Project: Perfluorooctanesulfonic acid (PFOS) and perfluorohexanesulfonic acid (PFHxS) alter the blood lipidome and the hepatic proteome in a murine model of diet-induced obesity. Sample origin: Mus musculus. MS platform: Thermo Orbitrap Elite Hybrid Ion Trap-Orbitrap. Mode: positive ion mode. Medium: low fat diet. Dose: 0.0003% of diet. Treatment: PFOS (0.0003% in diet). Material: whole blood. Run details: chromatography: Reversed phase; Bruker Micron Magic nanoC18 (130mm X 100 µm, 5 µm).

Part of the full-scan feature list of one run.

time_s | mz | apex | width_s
1957 | 665.901 | 1.8e3 | 29
1957 | 635.374 | 1.8e3 | 33
1957 | 674.432 | 1.5e3 | 22
1957 | 727.947 | 1.1e3 | 26
1957 | 611.356 | 1.1e3 | 55
1957 | 661.407 | 1.1e3 | 41
1958 | 428.891 | 3.1e3 | 18
1958 | 434.882 | 2.5e3 | 17
1958 | 707.909 | 1.5e3 | 21
1958 | 668.378 | 1.4e3 | 19
1958 | 394.083 | 9.5e2 | 64
1960 | 687.914 | 2.3e3 | 22
1960 | 718.458 | 1.4e3 | 18
1962 | 683.421 | 2.0e3 | 35
1962 | 802.479 | 1.7e3 | 20
1962 | 648.380 | 1.3e3 | 55
1962 | 666.402 | 1.3e3 | 38
1962 | 623.402 | 1.2e3 | 46
1962 | 685.897 | 1.2e3 | 23
1962 | 674.408 | 1.2e3 | 55
1962 | 807.435 | 1.2e3 | 15
1962 | 696.421 | 1.0e3 | 37
1962 | 688.374 | 1.0e3 | 28
1962 | 710.388 | 9.3e2 | 17
1966 | 679.902 | 1.8e3 | 30
1966 | 705.433 | 1.7e3 | 26
1966 | 732.442 | 1.0e3 | 33
1970 | 701.413 | 2.6e3 | 21
1970 | 727.446 | 1.3e3 | 33
1970 | 723.427 | 1.3e3 | 27
1970 | 846.506 | 1.2e3 | 21
1970 | 743.498 | 9.8e2 | 27
1970 | 669.906 | 9.7e2 | 25
1973 | 692.406 | 1.8e3 | 29
1973 | 709.927 | 1.6e3 | 30
1973 | 677.395 | 1.3e3 | 47
1973 | 752.437 | 1.1e3 | 14
1977 | 353.230 | 5.2e3 | 30
1977 | 542.324 | 2.3e3 | 23
1977 | 483.352 | 1.6e3 | 23
1977 | 369.122 | 1.3e3 | 133
1977 | 633.369 | 1.2e3 | 41
1977 | 604.354 | 1.0e3 | 80
1977 | 453.209 | 9.9e2 | 44
1977 | 768.479 | 9.6e2 | 35
1979 | 505.104 | 1.6e4 | 960
1979 | 505.335 | 6.2e3 | 25
1979 | 500.379 | 2.3e3 | 23
1979 | 741.387 | 1.6e3 | 38
1979 | 451.303 | 1.5e3 | 23
1979 | 753.953 | 1.4e3 | 24
1979 | 375.095 | 1.2e3 | 34
1979 | 608.369 | 1.1e3 | 46
1979 | 644.360 | 1.0e3 | 23
1982 | 440.088 | 6.4e3 | 18
1982 | 462.070 | 1.9e3 | 11
1982 | 719.403 | 1.9e3 | 221
1982 | 655.382 | 1.6e3 | 47
1982 | 678.419 | 1.4e3 | 46
1982 | 587.327 | 1.4e3 | 94
1984 | 452.870 | 1.5e3 | 40
1984 | 417.246 | 1.2e3 | 24
1987 | 736.432 | 1.6e3 | 72
1987 | 699.408 | 1.3e3 | 53
1987 | 427.230 | 1.2e3 | 60
1987 | 730.458 | 1.2e3 | 49
1987 | 686.431 | 1.1e3 | 95
1988 | 431.091 | 5.0e3 | 37
1988 | 763.431 | 1.5e3 | 28
1988 | 358.049 | 1.2e3 | 63
1988 | 765.969 | 1.1e3 | 67
1988 | 743.434 | 1.0e3 | 15
1991 | 399.199 | 2.3e3 | 47
1991 | 724.953 | 1.8e3 | 139
1991 | 617.136 | 1.5e3 | 182
1991 | 547.332 | 1.2e3 | 23
1991 | 517.314 | 1.0e3 | 55
1994 | 710.951 | 2.4e3 | 190
1994 | 592.325 | 2.0e3 | 56
1994 | 645.414 | 1.7e3 | 121
1994 | 457.129 | 1.7e3 | 82
1994 | 593.329 | 1.6e3 | 106
1994 | 741.478 | 1.2e3 | 17
1994 | 689.943 | 1.1e3 | 35
1994 | 519.293 | 1.1e3 | 78
1994 | 550.314 | 9.9e2 | 22
1994 | 525.267 | 9.6e2 | 77
1996 | 468.101 | 1.9e4 | 252
1996 | 441.072 | 3.1e3 | 101
1996 | 702.438 | 2.8e3 | 162
1996 | 358.071 | 2.8e3 | 40
1996 | 667.427 | 1.9e3 | 150
1996 | 423.199 | 1.5e3 | 132
1996 | 385.183 | 1.4e3 | 99
1996 | 414.080 | 1.3e3 | 36
1996 | 591.358 | 1.1e3 | 45
1996 | 395.080 | 1.1e3 | 18
1996 | 724.420 | 1.1e3 | 19
1996 | 459.079 | 1.0e3 | 22
1997 | 478.208 | 7.2e3 | 27
